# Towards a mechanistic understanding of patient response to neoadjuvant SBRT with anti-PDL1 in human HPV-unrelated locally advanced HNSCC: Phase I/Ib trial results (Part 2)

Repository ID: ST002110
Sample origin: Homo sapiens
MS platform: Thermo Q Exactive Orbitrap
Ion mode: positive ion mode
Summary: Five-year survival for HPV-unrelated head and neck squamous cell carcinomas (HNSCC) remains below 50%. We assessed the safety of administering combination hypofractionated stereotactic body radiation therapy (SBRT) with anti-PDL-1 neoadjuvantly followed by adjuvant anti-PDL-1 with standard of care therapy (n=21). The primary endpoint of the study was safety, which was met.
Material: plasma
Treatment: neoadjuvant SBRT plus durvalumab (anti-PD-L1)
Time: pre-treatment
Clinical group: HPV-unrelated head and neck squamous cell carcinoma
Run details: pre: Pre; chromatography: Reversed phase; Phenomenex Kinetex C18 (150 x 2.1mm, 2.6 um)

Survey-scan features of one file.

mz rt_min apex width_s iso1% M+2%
105.042 0.64 2.3e5 2 - -
216.014 0.64 2.0e5 2 - -
188.176 0.64 1.3e5 1 - -
306.977 0.64 1.1e5 2 - -
132.987 0.64 1.1e5 2 - -
886.760 0.64 2.8e5 1 - -
197.101 0.64 2.6e5 2 - -
276.871 0.64 2.5e5 1 - -
263.013 0.64 2.4e5 1 - -
192.910 0.64 2.4e5 1 - -
79.990 0.64 2.3e5 2 - -
199.991 0.64 1.1e5 2 - -
189.134 0.65 1.7e5 2 - -
280.091 0.65 2.0e5 1 - -
165.988 0.65 1.9e5 1 - -
100.917 0.65 1.9e5 1 - -
116.891 0.65 1.8e5 1 - -
133.061 0.66 3.5e5 2 - -
172.851 0.66 3.2e5 1 - -
152.032 0.66 3.2e5 2 - -
176.103 0.66 3.1e5 3 - -
155.043 0.66 2.4e5 2 - -
185.960 0.66 2.3e5 1 - -
142.901 0.66 1.9e5 1 - -
178.009 0.66 1.1e5 3 - -
436.883 0.66 3.2e5 2 - -
230.810 0.66 3.1e5 1 - -
198.085 0.66 3.1e5 1 - -
229.980 0.66 3.0e5 1 - -
515.007 0.66 2.6e5 1 - -
207.998 0.66 2.5e5 1 - -
452.856 0.66 2.3e5 2 - -
88.038 0.66 1.6e5 3 - -
186.912 0.66 1.1e5 2 - -
276.119 0.67 2.4e5 3 - -
235.165 0.67 3.3e5 1 - -
381.026 0.67 3.1e5 2 - -
418.998 0.67 2.6e5 2 - -
555.081 0.67 2.4e5 2 - -
434.973 0.67 2.2e5 2 - -
127.039 0.67 1.8e5 3 - -
483.130 0.67 1.2e5 2 - -
201.984 0.67 1.0e5 4 - -
175.108 0.68 3.3e5 3 - -
369.009 0.68 3.0e5 2 - -
390.990 0.68 2.9e5 2 - -
553.136 0.68 2.5e5 1 - -
711.072 0.68 2.4e5 1 - -
749.111 0.68 2.3e5 2 - -
277.019 0.68 2.2e5 2 - -
921.241 0.68 2.2e5 1 - -
279.055 0.68 1.7e5 3 - -
252.971 0.69 3.7e5 2 - -
219.097 0.69 3.7e5 2 - -
192.159 0.69 3.1e5 1 - -
173.092 0.69 3.0e5 3 - -
267.058 0.69 2.9e5 1 - -
143.118 0.69 2.8e5 1 - -
269.123 0.69 2.8e5 2 - -
389.987 0.69 2.7e5 2 - -
245.077 0.69 2.7e5 1 - -
899.260 0.69 2.6e5 1 - -
176.128 0.69 2.4e5 1 - -
178.086 0.69 2.4e5 1 - -
144.065 0.69 2.3e5 2 - -
123.055 0.69 2.3e5 2 - -
329.095 0.69 2.1e5 2 - -
276.180 0.69 2.0e5 2 - -
527.071 0.69 2.0e5 2 - -
356.010 0.69 1.9e5 2 - -
154.050 0.69 1.9e5 2 - -
179.048 0.69 1.8e5 2 - -
69.070 0.69 1.8e5 1 - -
375.993 0.69 1.8e5 3 - -
176.066 0.69 1.5e5 2 - -
134.027 0.69 3.4e5 1 - -
209.092 0.69 3.4e5 2 - -
230.990 0.69 3.4e5 2 - -
529.088 0.69 3.2e5 1 - -
134.045 0.69 3.1e5 3 - -
189.123 0.69 3.0e5 2 - -
350.083 0.69 2.8e5 2 - -
200.128 0.69 2.8e5 1 - -
270.958 0.69 2.8e5 2 - -
149.060 0.69 2.2e5 2 - -
96.044 0.69 2.1e5 2 - -
212.999 0.69 2.0e5 2 - -
282.119 0.69 2.0e5 2 - -
231.097 0.69 1.9e5 2 - -
144.081 0.69 1.9e5 2 - -
103.054 0.69 1.9e5 2 - -
472.994 0.69 1.9e5 3 - -
261.131 0.69 1.8e5 2 - -
159.028 0.69 1.7e5 1 - -
276.144 0.69 1.7e5 1 - -
175.031 0.69 1.7e5 2 - -
203.103 0.69 1.6e5 9 - -
310.976 0.69 1.5e5 2 - -
124.087 0.69 1.5e5 2 - -
157.097 0.69 1.5e5 2 - -
511.107 0.69 1.4e5 4 - -
170.033 0.69 1.3e5 2 - -
230.095 0.69 1.3e5 3 - -
885.105 0.69 1.2e5 2 - -
131.049 0.69 9.3e4 1 - -
139.531 0.69 8.8e4 3 - -
181.053 0.69 8.7e4 3 - -
155.106 0.69 8.3e4 4 - -
87.080 0.69 8.0e4 5 - -
142.086 0.69 7.0e4 6 - -
146.060 0.70 2.8e5 2 - -
263.087 0.70 2.1e5 3 - -
159.092 0.70 1.7e5 2 - -
265.023 0.70 1.6e5 4 - -
151.039 0.70 1.5e5 3 - -
391.986 0.70 1.4e5 8 - -
241.058 0.70 1.3e5 2 - -
159.113 0.70 1.3e5 2 - -
258.980 0.70 1.3e5 2 - -
463.088 0.70 1.1e5 2 - -
84.056 0.70 1.1e5 4 - -
181.026 0.70 3.4e5 2 - -
389.972 0.70 3.3e5 5 - -
180.087 0.70 3.2e5 4 - -
140.986 0.70 3.0e5 2 - -
233.113 0.70 3.0e5 3 - -
100.011 0.70 2.8e5 1 - -
191.102 0.70 2.5e5 8 - -
135.003 0.70 2.3e5 2 - -
185.983 0.70 2.2e5 2 - -
158.922 0.70 2.1e5 4 - -
682.063 0.70 2.0e5 7 - -
181.072 0.70 1.9e5 4 - -
175.955 0.70 1.8e5 2 - -
97.991 0.70 1.7e5 3 - -
171.076 0.70 1.4e5 3 - -
479.002 0.70 1.4e5 3 - -
81.521 0.71 2.7e5 4 - -
258.110 0.71 2.6e5 2 - -
383.964 0.71 2.4e5 4 - -
185.128 0.71 2.0e5 4 - -
139.018 0.71 2.0e5 3 - -
220.118 0.71 1.9e5 3 - -
405.946 0.71 1.9e5 2 - -
570.036 0.71 1.8e5 2 - -
265.024 0.71 1.7e5 2 - -
246.169 0.71 1.6e5 4 - -
216.981 0.71 1.5e5 1 - -
243.052 0.71 1.4e5 2 - -
211.069 0.71 1.4e5 3 - -
195.123 0.71 1.2e5 3 - -
465.968 0.71 1.0e5 3 - -
273.048 0.71 1.0e5 1 - -
698.035 0.71 9.8e4 2 - -
196.865 0.71 8.9e4 1 - -
122.547 0.71 1.8e5 2 - -
704.045 0.72 9.7e4 2 - -
696.059 0.72 6.5e4 6 - -
98.096 0.72 5.5e4 22 - -
127.075 0.72 4.3e4 2 - -
124.036 0.72 1.6e5 4 - -
683.068 0.72 5.3e4 3 - -
109.101 0.72 3.9e4 1 - -
97.076 0.73 1.9e5 10 - -
131.534 0.73 1.7e5 3 - -
75.947 0.73 1.6e5 5 - -
156.984 0.73 1.5e5 5 - -
921.241 0.73 1.4e5 5 - -
392.983 0.73 1.3e5 4 - -
943.224 0.73 1.1e5 3 57 -
168.961 0.73 6.9e4 3 - -
631.129 0.73 6.4e4 2 - -
158.981 0.73 6.1e4 5 - -
391.283 0.73 6.0e4 2 - -
73.398 0.73 4.6e4 5 - -
86.060 0.73 3.2e5 1 - -
608.174 0.73 2.7e5 6 27 -
210.127 0.73 2.0e5 6 - -
75.080 0.73 9.7e4 3 - -
974.152 0.73 8.3e4 4 - -
85.078 0.73 8.0e4 5 - -
141.091 0.73 7.4e4 2 - -
103.058 0.73 6.2e4 1 - -
155.154 0.73 5.8e4 3 - -
636.105 0.73 5.7e4 2 - -
195.088 0.73 5.1e4 3 - -
71.049 0.73 4.4e4 2 - -
115.957 0.74 5.2e4 4 - -
154.050 0.74 4.4e4 2 - -
187.126 0.75 5.9e4 7 - -
122.060 0.75 5.0e4 3 - -
403.967 0.75 3.5e5 7 - -
660.081 0.75 3.3e5 9 - -
370.999 0.75 2.8e5 9 - -
372.994 0.75 1.3e5 8 - -
219.043 0.75 1.2e5 3 - -
631.803 0.75 1.2e5 4 - -
405.965 0.75 1.1e5 5 - -
419.942 0.75 1.0e5 5 - -
198.010 0.75 7.2e4 4 - -
